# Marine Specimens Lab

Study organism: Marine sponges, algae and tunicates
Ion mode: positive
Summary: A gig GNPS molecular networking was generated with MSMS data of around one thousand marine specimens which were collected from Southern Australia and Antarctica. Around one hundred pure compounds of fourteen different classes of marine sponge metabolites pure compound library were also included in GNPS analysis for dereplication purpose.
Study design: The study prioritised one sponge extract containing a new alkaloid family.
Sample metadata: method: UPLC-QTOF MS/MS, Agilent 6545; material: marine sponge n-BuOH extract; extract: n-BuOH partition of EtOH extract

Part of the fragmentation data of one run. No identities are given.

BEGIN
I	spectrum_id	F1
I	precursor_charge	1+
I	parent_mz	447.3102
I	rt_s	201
m/e        abundance
---------------------
359.2000   871
264.1193   390
243.0313   467
239.1167   468
230.1369   387
177.0229   335
166.9864   371
155.0347   732
147.0710   601
113.0100   900
111.0335   387
105.0176   516
97.0501    608
95.0398    734
83.0369    324
81.0258    783
69.0270    1000
57.0274    547
END

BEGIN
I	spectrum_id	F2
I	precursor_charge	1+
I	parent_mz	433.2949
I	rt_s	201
m/e        abundance
---------------------
417.2308   579
416.2337   1000
415.2404   656
372.2425   393
359.2127   201
359.1721   347
243.1138   537
234.0523   560
233.0958   227
190.0784   364
173.0741   678
121.0517   695
109.0491   505
95.9572    176
72.0324    305
69.0271    478
56.9918    640
52.9975    612
END

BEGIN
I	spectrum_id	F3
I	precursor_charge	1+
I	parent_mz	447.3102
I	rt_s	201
m/e        abundance
---------------------
327.1447   634
271.0701   383
254.0373   397
253.1012   452
230.1011   655
215.1221   421
175.0959   895
175.0548   581
150.9929   390
149.0404   462
139.0240   387
135.0286   566
117.0185   776
112.0628   432
107.0326   499
81.0234    592
69.0305    1000
59.0067    825
END

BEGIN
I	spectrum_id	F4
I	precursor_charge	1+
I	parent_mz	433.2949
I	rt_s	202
m/e        abundance
---------------------
416.2405   251
415.2334   182
357.2473   251
263.1235   387
249.1087   322
213.0604   218
197.0088   207
184.0044   323
163.0058   281
155.0357   373
152.0149   350
145.0446   304
128.0073   181
123.0150   432
119.0392   1000
95.0382    274
84.0363    426
70.0218    448
END

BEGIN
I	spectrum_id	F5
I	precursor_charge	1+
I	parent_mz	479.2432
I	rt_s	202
m/e        abundance
---------------------
462.2505   559
451.2025   539
433.1683   438
407.1291   425
309.0901   423
272.1518   730
241.0892   447
205.0309   314
184.0185   1000
182.0539   414
164.9951   752
163.0995   379
150.0125   792
133.0483   799
124.9546   346
107.0362   426
86.0494    410
57.0285    478
END

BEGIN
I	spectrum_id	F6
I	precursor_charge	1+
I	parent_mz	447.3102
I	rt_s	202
m/e        abundance
---------------------
429.2426   518
373.2095   644
359.2064   787
280.0717   309
237.1079   713
188.9836   328
187.0159   546
157.0534   1000
147.0674   368
145.0488   812
136.9966   356
135.0654   404
120.0117   323
116.0104   443
109.0558   313
91.0100    473
70.0265    452
55.0116    515
END

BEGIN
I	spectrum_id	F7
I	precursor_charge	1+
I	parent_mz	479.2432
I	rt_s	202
m/e        abundance
---------------------
393.1558   259
291.1593   556
279.0656   416
270.0584   369
261.0713   319
217.0994   375
213.0680   478
200.1049   261
189.0748   547
184.0226   905
150.0169   614
135.9621   1000
118.0379   258
118.0235   349
110.0589   420
107.0364   355
104.0598   913
85.0527    565
END

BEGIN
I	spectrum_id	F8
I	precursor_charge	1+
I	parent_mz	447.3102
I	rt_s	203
m/e        abundance
---------------------
429.2319   445
395.2357   409
363.1665   240
359.1983   219
301.2035   397
235.0672   374
230.9886   344
215.0824   242
204.0087   222
181.0482   284
169.0233   406
123.0637   1000
121.0103   277
111.0371   501
97.0133    355
93.0225    356
71.0408    452
66.9712    242
END

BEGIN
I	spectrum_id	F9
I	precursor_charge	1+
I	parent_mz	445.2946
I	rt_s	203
m/e        abundance
---------------------
428.2376   259
427.2345   473
359.1991   289
357.1954   221
253.0497   288
245.0997   243
237.0477   302
223.0695   304
193.0118   489
178.0192   448
167.0490   253
163.0899   490
123.0670   438
106.9998   351
105.0204   1000
95.0379    369
81.0224    281
55.0130    965
END

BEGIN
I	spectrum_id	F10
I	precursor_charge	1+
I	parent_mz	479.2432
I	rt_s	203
m/e        abundance
---------------------
360.1926   265
287.1087   321
262.0421   272
184.0152   713
181.0759   293
177.0705   284
168.0246   271
155.0524   337
124.9499   350
122.9906   833
119.0395   454
105.0588   348
104.0575   415
100.0615   245
86.0513    1000
81.0230    449
59.0178    330
56.0122    488
END

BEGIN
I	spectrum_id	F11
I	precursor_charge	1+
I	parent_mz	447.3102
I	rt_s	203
m/e        abundance
---------------------
429.2411   472
385.1638   518
360.2111   424
359.1984   793
317.1201   616
299.1177   583
241.1000   441
233.1011   429
217.0118   568
165.9573   520
138.9298   713
138.0799   384
107.0425   597
105.0172   698
93.0197    491
84.9832    761
81.0254    1000
76.9940    943
END

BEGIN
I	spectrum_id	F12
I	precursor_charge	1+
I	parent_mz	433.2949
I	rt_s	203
m/e        abundance
---------------------
415.2373   1000
387.2334   905
362.1938   572
330.2363   920
230.1379   679
219.0141   389
188.0947   615
177.0681   222
166.9148   637
155.0146   613
149.0150   175
133.0464   883
123.0688   628
112.0593   458
111.0293   820
109.0529   986
98.0213    570
81.0232    955
END

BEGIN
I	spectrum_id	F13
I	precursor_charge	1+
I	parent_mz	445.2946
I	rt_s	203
m/e        abundance
---------------------
429.2405   1000
427.2367   795
414.2200   379
383.2411   373
359.2084   757
357.1871   322
341.1953   311
234.9907   322
226.0382   248
180.9832   263
153.0201   729
123.0649   400
122.9279   321
107.9896   393
97.0163    339
90.9809    293
72.0386    276
68.9881    310
END

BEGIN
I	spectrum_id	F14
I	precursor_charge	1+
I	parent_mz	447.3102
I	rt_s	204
m/e        abundance
---------------------
430.2155   698
399.1163   756
387.2341   586
360.2043   502
257.0394   470
243.1518   590
219.9928   904
217.9890   595
197.0779   495
192.0003   480
180.9739   502
166.9602   460
149.0406   667
112.0591   563
111.0675   420
109.0491   412
83.0370    1000
57.0298    548
END

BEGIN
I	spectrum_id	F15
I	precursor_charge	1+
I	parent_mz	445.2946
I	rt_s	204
m/e        abundance
---------------------
429.2493   469
429.2161   425
416.2229   519
413.2198   601
371.2059   942
360.2020   495
359.2032   585
357.1893   1000
331.0908   443
275.0626   618
253.0435   571
190.9904   547
180.9782   426
121.0465   436
109.0518   705
79.0093    533
57.0323    660
55.0122    517
END

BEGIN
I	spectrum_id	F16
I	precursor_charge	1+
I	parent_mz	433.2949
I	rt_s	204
m/e        abundance
---------------------
416.2435   689
415.2345   1000
359.1726   125
353.2203   133
342.1682   147
296.1012   437
248.1069   218
203.0848   186
177.1097   134
148.9511   349
123.0284   299
122.9883   288
105.0194   192
96.0290    331
93.0227    219
91.0067    691
81.0203    354
69.0267    222
END

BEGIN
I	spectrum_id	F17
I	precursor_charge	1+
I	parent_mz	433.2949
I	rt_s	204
m/e        abundance
---------------------
418.2557   524
416.2366   911
415.2296   1000
372.2364   498
370.2206   339
341.1816   925
301.3106   112
301.1257   371
261.0910   202
252.0897   175
227.1005   223
179.0153   162
147.0600   212
126.9796   530
122.0085   219
111.0330   273
108.0000   413
95.0346    156
END

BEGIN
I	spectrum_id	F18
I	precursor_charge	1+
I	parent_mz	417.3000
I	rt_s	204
m/e        abundance
---------------------
326.1920   190
325.1951   80
219.0944   77
192.9969   198
181.0287   364
172.0741   186
139.9874   311
137.0121   298
123.0346   605
114.0594   196
107.0356   316
105.0237   346
97.0170    105
79.0079    409
69.0270    1000
END

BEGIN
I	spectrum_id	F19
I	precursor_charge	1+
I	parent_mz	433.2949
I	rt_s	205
m/e        abundance
---------------------
418.2125   77
417.2301   232
416.6656   178
416.2384   475
415.2291   1000
371.2256   79
369.2288   90
361.2124   62
359.1649   192
237.0464   313
189.0678   82
162.0493   36
112.9393   136
109.0485   127
105.0190   143
84.0357    185
81.0227    132
55.0130    64
END

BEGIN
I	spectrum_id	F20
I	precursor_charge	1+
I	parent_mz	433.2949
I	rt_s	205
m/e        abundance
---------------------
417.2106   67
416.2486   287
415.2344   1000
379.2246   159
342.1745   229
301.1251   311
278.1007   101
277.0982   209
239.0470   66
215.9806   218
159.0006   75
145.0541   143
121.0480   363
119.0319   21
106.9961   357
72.9628    138
END

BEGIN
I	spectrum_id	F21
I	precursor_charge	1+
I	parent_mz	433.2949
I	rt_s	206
m/e        abundance
---------------------
417.2275   415
416.2217   177
415.2375   706
359.2048   106
301.1188   384
261.1020   197
218.0868   182
186.0934   210
122.0041   372
121.0529   1000
109.0517   208
107.0384   418
105.0164   342
95.0410    154
94.9980    253
93.0212    456
68.9868    320
67.0078    645
END

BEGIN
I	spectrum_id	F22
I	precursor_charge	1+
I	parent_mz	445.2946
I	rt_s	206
m/e        abundance
---------------------
430.2562   275
429.2695   227
429.2473   329
427.2386   705
358.1884   309
257.1386   245
254.0551   290
253.0541   243
223.0466   222
213.0458   236
211.0372   1000
179.0099   268
151.9853   366
96.9792    232
84.0434    341
72.0367    262
69.0255    241
52.9974    289
END

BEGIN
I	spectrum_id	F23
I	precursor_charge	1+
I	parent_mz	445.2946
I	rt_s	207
m/e        abundance
---------------------
430.2437   547
429.2424   724
429.2107   466
428.2451   508
427.2383   1000
373.1599   806
359.2090   700
357.1898   540
287.1058   475
253.0476   857
236.9958   489
211.0503   908
210.0224   416
136.9741   934
123.0629   412
119.0366   587
95.0448    541
82.0178    857
END

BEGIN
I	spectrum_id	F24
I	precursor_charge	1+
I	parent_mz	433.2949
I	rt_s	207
m/e        abundance
---------------------
417.0265   134
415.2452   1000
342.1936   256
341.8930   221
294.0853   274
253.1103   195
245.1164   97
231.1044   227
193.0550   147
163.0247   438
151.0236   338
135.9971   139
121.0524   375
95.0350    326
93.0193    261
84.0420    339
79.9756    277
69.0275    388
END

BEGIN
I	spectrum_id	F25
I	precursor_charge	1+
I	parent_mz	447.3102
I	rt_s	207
m/e        abundance
---------------------
431.2217   539
430.2541   723
429.2444   942
429.2088   615
359.1994   1000
307.0979   863
191.0475   564
164.9862   481
160.0341   374
147.0620   566
122.9237   531
122.0544   534
109.0523   542
104.9181   655
77.9634    473
74.9983    401
69.0289    855
67.0127    430
END

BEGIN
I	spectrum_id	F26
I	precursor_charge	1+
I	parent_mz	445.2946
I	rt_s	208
m/e        abundance
---------------------
430.2442   384
430.2166   667
429.2527   966
357.1826   910
307.0956   554
299.1297   424
293.1134   362
281.0983   471
253.0526   774
227.0894   416
223.0446   378
211.0373   390
169.0313   571
151.0650   321
127.0214   490
109.0522   1000
104.9175   336
95.0119    297
END

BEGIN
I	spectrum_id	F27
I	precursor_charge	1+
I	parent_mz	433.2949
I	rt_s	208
m/e        abundance
---------------------
418.2104   367
416.2416   735
415.2390   1000
360.2021   466
212.9704   439
187.0890   508
181.0103   353
162.0288   358
161.0385   399
145.0480   843
141.0389   424
135.0676   284
129.0041   228
123.0626   323
109.0520   848
105.0201   410
95.0343    352
71.0385    720
END

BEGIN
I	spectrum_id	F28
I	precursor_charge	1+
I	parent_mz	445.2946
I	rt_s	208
m/e        abundance
---------------------
430.2530   765
429.2513   831
428.2522   439
359.2024   466
294.1212   428
252.3054   284
226.1069   321
225.1123   376
209.0329   267
178.9839   498
112.0237   574
95.0357    589
93.0231    615
86.0559    349
85.0193    506
83.0405    498
79.0094    398
57.0288    1000
END

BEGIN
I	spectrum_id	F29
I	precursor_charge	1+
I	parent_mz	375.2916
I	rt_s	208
m/e        abundance
---------------------
159.0623   264
147.0649   501
135.0628   494
133.0534   370
123.0667   396
121.0520   707
111.0315   289
109.0529   1000
107.0395   453
105.0243   349
95.0382    766
93.0229    794
85.0202    352
81.0249    551
69.0271    515
67.0117    587
57.0287    277
55.0140    401
END

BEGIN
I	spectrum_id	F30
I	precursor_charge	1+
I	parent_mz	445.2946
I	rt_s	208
m/e        abundance
---------------------
430.2495   369
429.2389   1000
428.2355   457
427.2288   899
359.2002   675
307.0937   471
209.0308   251
193.0106   246
157.0521   607
154.0375   671
147.0664   367
146.9315   375
137.9724   355
133.0566   283
126.0476   217
122.9266   494
69.0263    239
57.0282    526
END

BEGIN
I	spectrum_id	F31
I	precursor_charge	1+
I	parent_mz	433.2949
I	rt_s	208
m/e        abundance
---------------------
415.2312   752
250.1108   629
233.0948   549
230.0999   725
227.0855   593
207.0068   646
174.0235   448
173.0775   862
147.0214   1000
139.0300   605
134.9639   671
123.0680   550
121.0507   563
119.0350   814
107.0384   745
93.0216    804
79.0117    606
55.0124    878
END

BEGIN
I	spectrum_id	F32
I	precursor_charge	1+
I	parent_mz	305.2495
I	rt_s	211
m/e        abundance
---------------------
161.0813   188
147.0627   218
133.0509   170
121.0500   349
119.0345   433
107.0370   1000
105.0202   735
95.0376    711
93.0227    512
91.0062    366
83.0389    158
81.0249    681
79.0093    389
69.0259    894
67.0125    435
59.0055    117
57.0301    402
55.0140    872
END

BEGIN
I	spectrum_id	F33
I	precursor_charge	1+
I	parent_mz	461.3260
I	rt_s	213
m/e        abundance
---------------------
444.2318   149
417.2401   119
416.2458   420
415.2323   1000
399.2827   168
398.2204   341
355.1476   168
341.1848   118
314.6630   94
311.8473   111
237.0522   105
233.0967   162
231.1174   156
223.0400   236
109.0505   201
105.0171   170
95.0396    236
72.0374    144
END

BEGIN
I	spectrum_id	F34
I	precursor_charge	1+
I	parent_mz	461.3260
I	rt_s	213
m/e        abundance
---------------------
416.2368   573
416.0077   53
415.2315   1000
411.2002   128
400.2713   109
399.2672   136
397.2198   211
389.1810   86
353.2259   86
251.0746   56
251.0487   105
208.1522   64
173.0852   106
147.9953   99
133.0475   133
111.0287   126
95.0007    86
69.0261    64
END

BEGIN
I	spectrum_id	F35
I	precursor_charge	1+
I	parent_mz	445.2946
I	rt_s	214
m/e        abundance
---------------------
430.2430   283
429.2409   490
428.2336   288
427.2330   523
359.2036   1000
266.0855   349
242.9868   376
223.0383   340
210.0344   403
191.0040   363
165.0344   453
160.0675   332
131.0313   223
122.9279   202
107.0329   632
104.9168   379
81.0221    508
79.0119    258
END

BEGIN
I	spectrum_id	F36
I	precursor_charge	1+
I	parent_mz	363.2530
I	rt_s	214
m/e        abundance
---------------------
161.0745   688
130.9963   1000
107.0354   54
105.0219   556
END

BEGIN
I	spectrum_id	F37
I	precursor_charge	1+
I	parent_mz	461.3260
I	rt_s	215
m/e        abundance
---------------------
444.2582   39
443.2167   100
418.2507   51
417.2354   79
416.2393   353
415.2361   1000
399.2631   96
356.1577   35
353.2272   59
341.1712   61
284.1378   31
159.0642   51
153.0012   68
145.0443   128
133.0502   98
131.0307   66
125.9789   78
81.0258    34
END

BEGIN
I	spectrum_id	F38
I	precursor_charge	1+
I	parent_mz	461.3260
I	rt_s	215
m/e        abundance
---------------------
444.2284   40
443.2170   81
429.2043   76
417.2414   54
416.8143   43
416.2314   531
415.8690   34
415.2356   1000
399.2680   98
375.1819   55
343.1609   58
341.1980   62
341.1758   46
321.1111   145
237.0512   51
189.0393   108
126.0480   62
109.0533   53
END

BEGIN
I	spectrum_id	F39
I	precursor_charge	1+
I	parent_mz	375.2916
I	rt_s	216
m/e        abundance
---------------------
163.0904   234
161.0804   190
147.0613   288
145.0480   193
119.0347   413
109.0519   228
107.0360   750
105.0206   381
97.0170    199
95.0373    558
93.0226    570
91.0049    222
83.0397    248
81.0233    1000
69.0258    415
67.0111    269
56.9938    213
55.0130    406
END

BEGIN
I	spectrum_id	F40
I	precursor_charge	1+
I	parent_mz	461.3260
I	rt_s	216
m/e        abundance
---------------------
416.2359   312
415.8890   49
415.2343   1000
397.2310   122
388.2201   90
353.2203   177
341.1902   131
339.1675   229
337.1134   53
255.0663   66
247.0890   122
211.0961   57
190.0418   107
185.9805   153
145.0488   281
136.9918   153
123.9975   135
71.0083    344
END

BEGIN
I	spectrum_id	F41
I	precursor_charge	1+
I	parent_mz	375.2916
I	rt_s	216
m/e        abundance
---------------------
161.0789   200
159.0685   257
149.0811   200
123.0663   251
121.0499   406
119.0350   241
109.0523   891
107.0360   406
105.0231   267
97.0524    264
95.0380    569
93.0220    967
91.0060    325
81.0242    1000
79.0097    373
69.0264    491
56.9930    230
55.0139    248
END

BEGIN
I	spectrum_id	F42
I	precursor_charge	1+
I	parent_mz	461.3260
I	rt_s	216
m/e        abundance
---------------------
445.1907   69
417.2345   225
416.2329   162
415.2318   1000
400.2770   184
376.1663   149
353.2329   89
341.1897   242
299.8358   89
243.0996   104
228.1334   145
175.0950   204
146.0012   218
137.0002   143
106.9980   96
95.0383    157
85.0538    258
69.9856    419
END

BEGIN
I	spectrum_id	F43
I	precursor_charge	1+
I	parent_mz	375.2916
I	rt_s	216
m/e        abundance
---------------------
149.0775   194
135.0656   273
133.0497   274
121.0495   701
120.0413   203
119.0349   810
111.0311   211
109.0523   364
108.0436   207
107.0379   518
105.0189   218
95.0383    673
93.0224    1000
81.0239    412
79.0093    341
69.0256    443
67.0125    282
55.0136    404
END

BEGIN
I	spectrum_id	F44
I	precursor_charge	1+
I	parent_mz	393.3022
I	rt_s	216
m/e        abundance
---------------------
151.0568   178
147.0638   183
133.0496   178
123.0677   290
121.0506   284
119.0346   307
111.0304   290
109.0533   401
107.0369   708
105.0212   307
95.0375    1000
93.0221    334
83.0396    321
81.0249    629
79.0086    182
69.0260    329
56.9934    263
55.0139    346
END

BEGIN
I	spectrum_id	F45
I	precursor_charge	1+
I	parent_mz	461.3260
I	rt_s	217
m/e        abundance
---------------------
445.2276   136
417.2382   115
416.8952   127
416.2469   381
415.2303   1000
399.2827   134
397.2287   246
343.1729   73
341.1935   120
241.1366   131
199.0934   61
191.1015   125
187.8337   63
164.9963   238
112.0220   160
108.0379   65
86.9451    50
76.9929    117
END

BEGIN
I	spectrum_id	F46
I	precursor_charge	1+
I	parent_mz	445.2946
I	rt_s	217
m/e        abundance
---------------------
429.2441   716
429.2174   546
428.2414   644
427.2371   480
385.1888   516
360.1955   368
359.2047   1000
358.1901   265
263.1009   289
259.0331   226
253.0527   447
214.9928   485
210.9836   284
209.0217   508
165.0743   310
137.0080   248
105.0191   386
56.9950    529
END

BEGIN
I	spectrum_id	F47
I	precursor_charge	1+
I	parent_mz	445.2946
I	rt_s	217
m/e        abundance
---------------------
428.2306   359
427.2440   686
373.1663   229
371.1059   232
359.2052   371
357.1889   492
309.1132   303
292.1087   272
245.1013   536
237.0508   267
235.0747   235
210.0161   361
209.0096   238
162.9676   335
153.0051   191
151.9892   1000
79.0090    385
69.0237    414
END

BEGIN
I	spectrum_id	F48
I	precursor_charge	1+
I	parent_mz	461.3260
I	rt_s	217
m/e        abundance
---------------------
416.2397   355
415.2319   1000
397.2116   174
389.1307   177
387.2426   418
376.2078   140
342.1870   158
341.1880   349
308.0888   164
174.9619   149
173.0715   144
150.9754   208
134.0522   371
111.0701   357
104.9172   292
96.9790    147
93.0224    312
67.0123    441
END

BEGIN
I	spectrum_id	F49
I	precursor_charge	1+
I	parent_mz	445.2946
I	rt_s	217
m/e        abundance
---------------------
428.2388   449
427.2317   729
409.2191   347
359.2129   881
253.0521   675
251.0726   520
235.0699   471
209.0204   547
201.1041   1000
152.9674   360
147.0623   377
109.0557   313
107.0355   323
88.0288    363
79.0087    478
70.0207    766
69.0225    288
55.0128    631
END

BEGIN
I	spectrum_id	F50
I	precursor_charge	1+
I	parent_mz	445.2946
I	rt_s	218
m/e        abundance
---------------------
429.2173   113
427.2378   1000
411.2354   207
385.2148   117
362.2300   108
360.1988   151
359.2018   147
357.1896   317
253.0438   374
240.0023   99
211.0423   148
209.0277   186
169.0450   187
105.9903   100
97.0517    220
94.0236    228
79.0097    123
56.0177    121
END

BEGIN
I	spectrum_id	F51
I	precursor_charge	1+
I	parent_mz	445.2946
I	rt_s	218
m/e        abundance
---------------------
427.2377   947
403.2377   616
403.1833   439
360.2017   448
359.2138   863
357.1954   623
292.0037   469
290.1221   904
253.0527   440
223.0380   448
209.0186   531
191.0096   777
173.0781   1000
109.0160   529
107.0372   639
104.9176   567
86.0511    863
57.0292    893
END

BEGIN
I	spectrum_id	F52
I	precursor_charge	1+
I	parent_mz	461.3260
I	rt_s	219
m/e        abundance
---------------------
418.2489   63
417.2082   79
416.2326   215
415.2320   1000
399.2751   160
397.2192   89
387.2610   78
375.1942   49
324.1674   125
321.1542   49
303.1051   61
250.1234   158
235.0738   67
180.9740   62
137.0809   123
119.0370   60
79.0066    110
57.0297    57
END

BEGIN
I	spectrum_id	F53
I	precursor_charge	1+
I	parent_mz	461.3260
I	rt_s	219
m/e        abundance
---------------------
446.2063   89
444.2698   54
416.2359   218
415.2343   1000
413.1585   47
399.2713   161
398.2203   231
397.2070   61
388.2479   56
341.1956   91
247.1061   27
243.1559   73
178.9554   27
162.0646   41
134.0531   33
123.0655   45
120.0379   63
76.8927    25
END

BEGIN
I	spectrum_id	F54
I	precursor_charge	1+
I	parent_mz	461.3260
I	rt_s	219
m/e        abundance
---------------------
417.2516   43
416.4476   18
416.2341   665
415.2325   1000
414.2638   136
400.2891   64
397.2250   162
387.2404   72
376.2132   37
341.1894   109
278.1304   41
275.1385   58
211.0761   26
209.0567   159
143.0350   18
135.0605   63
81.0243    24
END

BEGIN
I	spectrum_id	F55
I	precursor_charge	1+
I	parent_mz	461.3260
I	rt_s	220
m/e        abundance
---------------------
445.2326   85
417.2303   75
416.7505   76
416.2433   435
415.2289   1000
397.2178   147
373.1868   176
354.2265   133
341.1940   97
314.1831   33
277.0924   214
205.0533   69
148.9500   146
136.9949   42
133.0502   129
104.0553   88
93.0201    82
69.0271    164
END

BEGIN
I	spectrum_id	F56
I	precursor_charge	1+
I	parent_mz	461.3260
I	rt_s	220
m/e        abundance
---------------------
416.2320   842
415.2347   1000
400.2849   105
399.2689   31
398.2261   141
397.2223   173
394.1851   143
387.2301   153
353.2439   110
305.1415   88
243.1123   108
229.1305   72
142.0515   135
END

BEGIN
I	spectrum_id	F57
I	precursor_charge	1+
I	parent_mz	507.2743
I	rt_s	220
m/e        abundance
---------------------
480.2079   479
417.2045   636
337.1228   508
324.1560   524
311.0344   527
309.1294   518
232.1108   786
180.0499   677
175.9870   555
175.0389   556
149.0786   771
148.9660   684
147.0672   622
135.9602   440
104.0598   680
96.0112    538
72.0393    567
57.0294    1000
END

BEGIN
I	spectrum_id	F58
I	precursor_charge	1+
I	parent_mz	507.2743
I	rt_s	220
m/e        abundance
---------------------
480.2224   500
463.2364   866
446.2145   765
409.1392   586
338.1488   730
337.1192   464
325.1198   697
312.0654   1000
308.1384   481
269.0630   746
189.9992   554
175.9832   607
173.0777   516
135.9608   493
107.0342   854
83.0369    573
82.9676    932
79.0121    537
END

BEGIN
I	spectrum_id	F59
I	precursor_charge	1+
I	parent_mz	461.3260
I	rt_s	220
m/e        abundance
---------------------
443.2342   211
435.2217   151
417.2948   170
416.3827   122
416.2379   544
415.2332   1000
398.2585   111
397.2165   518
387.2385   123
341.1862   209
209.0646   149
168.0203   289
154.9743   246
150.0160   170
136.0182   103
119.0313   397
109.0510   120
96.0460    146
END

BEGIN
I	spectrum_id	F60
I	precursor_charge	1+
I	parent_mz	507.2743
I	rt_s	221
m/e        abundance
---------------------
463.2381   520
451.1422   448
337.1245   595
297.0929   673
279.1278   422
270.0562   608
253.1009   600
216.0181   505
206.0323   696
173.0735   595
159.0608   1000
131.0349   410
122.9522   812
110.0076   658
104.9805   764
100.9743   614
62.9378    764
59.0096    574
END

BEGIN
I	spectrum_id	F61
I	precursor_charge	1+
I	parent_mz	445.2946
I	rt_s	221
m/e        abundance
---------------------
431.1508   407
428.2367   350
427.2319   1000
395.2022   409
357.1894   278
356.1695   273
306.1189   366
253.0247   253
237.0510   548
235.0670   663
230.0330   232
163.0900   505
129.9446   402
123.0286   266
122.9302   395
113.0457   580
97.0550    474
72.0336    268
END

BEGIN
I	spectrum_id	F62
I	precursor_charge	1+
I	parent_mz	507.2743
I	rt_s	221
m/e        abundance
---------------------
451.1601   499
446.2245   565
445.2260   703
415.1573   480
386.2208   470
385.1120   472
338.1368   479
330.1534   398
207.0300   589
206.0369   558
190.0046   698
177.0705   459
176.9944   356
172.0321   486
148.9656   595
137.0683   391
135.9615   1000
71.0292    451
END

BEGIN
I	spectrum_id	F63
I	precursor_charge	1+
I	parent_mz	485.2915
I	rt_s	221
m/e        abundance
---------------------
229.0641   449
201.0354   460
183.0595   542
175.0175   549
173.0441   659
171.0583   389
145.0500   480
135.0303   503
121.0514   407
107.0338   580
105.0201   786
100.9746   686
93.0244    1000
82.9675    721
80.9878    396
69.0258    370
56.9925    371
55.0148    508
END

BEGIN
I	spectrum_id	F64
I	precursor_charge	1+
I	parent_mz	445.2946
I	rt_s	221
m/e        abundance
---------------------
429.2463   608
428.2378   235
427.2361   1000
415.2236   417
357.1926   744
344.1735   220
315.1721   213
275.1070   272
239.0576   194
229.9816   308
223.0461   475
222.0796   324
151.9927   268
134.0508   312
122.9266   187
109.0522   617
90.9892    199
84.0291    365
END

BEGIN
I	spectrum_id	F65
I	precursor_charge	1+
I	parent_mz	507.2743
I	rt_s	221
m/e        abundance
---------------------
445.2209   304
433.1603   263
408.2056   276
407.1244   385
355.1619   319
309.0919   302
293.1255   483
219.0747   430
215.0136   367
206.0329   288
193.0694   216
166.0633   283
164.0553   252
135.9617   1000
125.0419   344
122.0047   389
118.9929   242
56.9922    238
END

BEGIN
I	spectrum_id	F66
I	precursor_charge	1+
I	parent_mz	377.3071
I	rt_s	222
m/e        abundance
---------------------
149.0798   151
135.0656   263
133.0470   270
121.0504   504
111.0325   135
109.0523   436
107.0380   581
105.0236   143
95.0380    1000
93.0224    298
85.0182    195
81.0254    725
79.0092    342
76.9934    136
69.0265    506
67.0117    578
57.0284    190
55.0140    205
END

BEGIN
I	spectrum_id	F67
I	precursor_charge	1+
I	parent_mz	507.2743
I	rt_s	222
m/e        abundance
---------------------
465.2356   324
407.1270   238
388.1692   278
363.1926   464
311.0727   677
280.0492   316
270.1418   264
270.0983   327
261.1097   1000
176.0531   322
172.0308   685
148.9612   589
133.0105   339
123.9570   241
113.0440   677
110.0560   707
105.0630   559
97.0175    537
END

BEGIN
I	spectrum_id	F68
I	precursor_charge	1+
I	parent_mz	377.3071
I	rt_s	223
m/e        abundance
---------------------
149.0795   285
136.0632   252
135.0639   231
133.0490   355
124.0686   164
121.0495   812
119.0361   234
109.0527   804
107.0357   771
105.0212   224
96.0392    151
95.0373    1000
93.0226    538
81.0234    908
69.0264    743
67.0108    330
57.0300    146
55.0132    628
END

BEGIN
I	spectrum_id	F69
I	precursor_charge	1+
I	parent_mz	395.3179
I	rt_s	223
m/e        abundance
---------------------
163.0925   130
161.0812   97
135.0638   324
123.0671   324
121.0500   316
111.0698   143
111.0304   123
109.0531   573
108.0366   94
107.0348   565
105.0230   188
95.0369    1000
93.0220    337
81.0260    739
69.0257    407
67.0110    279
57.0274    243
55.0148    348
END

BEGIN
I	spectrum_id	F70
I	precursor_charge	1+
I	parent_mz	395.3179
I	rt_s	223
m/e        abundance
---------------------
175.0945   159
157.0330   222
123.0649   298
121.0486   305
119.0338   195
109.0520   758
107.0356   783
97.0542    240
95.0384    1000
93.0234    603
91.0057    204
85.0188    168
83.0375    194
81.0241    939
69.0259    856
67.0101    256
57.0278    335
55.0125    159
END

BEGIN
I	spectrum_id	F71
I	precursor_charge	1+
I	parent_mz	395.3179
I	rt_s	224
m/e        abundance
---------------------
135.0668   318
123.0656   172
121.0529   237
111.0672   134
111.0322   173
109.0522   652
108.0404   138
107.0375   279
105.0206   210
97.0519    173
97.0167    203
96.0431    180
95.0382    1000
93.0223    360
83.0412    140
81.0241    774
69.0265    477
57.0299    160
END

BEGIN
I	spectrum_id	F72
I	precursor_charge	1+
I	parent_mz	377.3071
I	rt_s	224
m/e        abundance
---------------------
147.0670   120
135.0656   122
123.0662   197
121.0520   307
119.0342   194
109.0513   460
107.0374   455
105.0217   183
97.0184    182
95.0386    1000
93.0223    410
83.0389    183
81.0246    714
79.0082    144
69.0269    687
67.0130    209
57.0278    106
55.0139    170
END

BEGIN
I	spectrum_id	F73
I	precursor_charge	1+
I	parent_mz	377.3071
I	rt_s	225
m/e        abundance
---------------------
149.0793   213
147.0624   198
135.0661   268
123.0678   304
121.0517   623
109.0518   838
107.0368   787
105.0199   263
97.0554    187
95.0376    1000
93.0228    595
91.0061    156
85.0187    243
81.0248    625
69.0270    799
67.0115    155
57.0289    223
55.0136    501
END

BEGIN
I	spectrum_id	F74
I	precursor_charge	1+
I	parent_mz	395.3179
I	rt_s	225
m/e        abundance
---------------------
137.0814   317
133.0493   162
123.0673   281
121.0516   282
111.0305   386
109.0533   762
107.0366   527
105.0195   261
97.0177    167
96.0412    181
95.0380    1000
93.0236    354
83.0390    375
81.0237    533
69.0265    364
67.0113    229
57.0298    408
55.0134    214
END
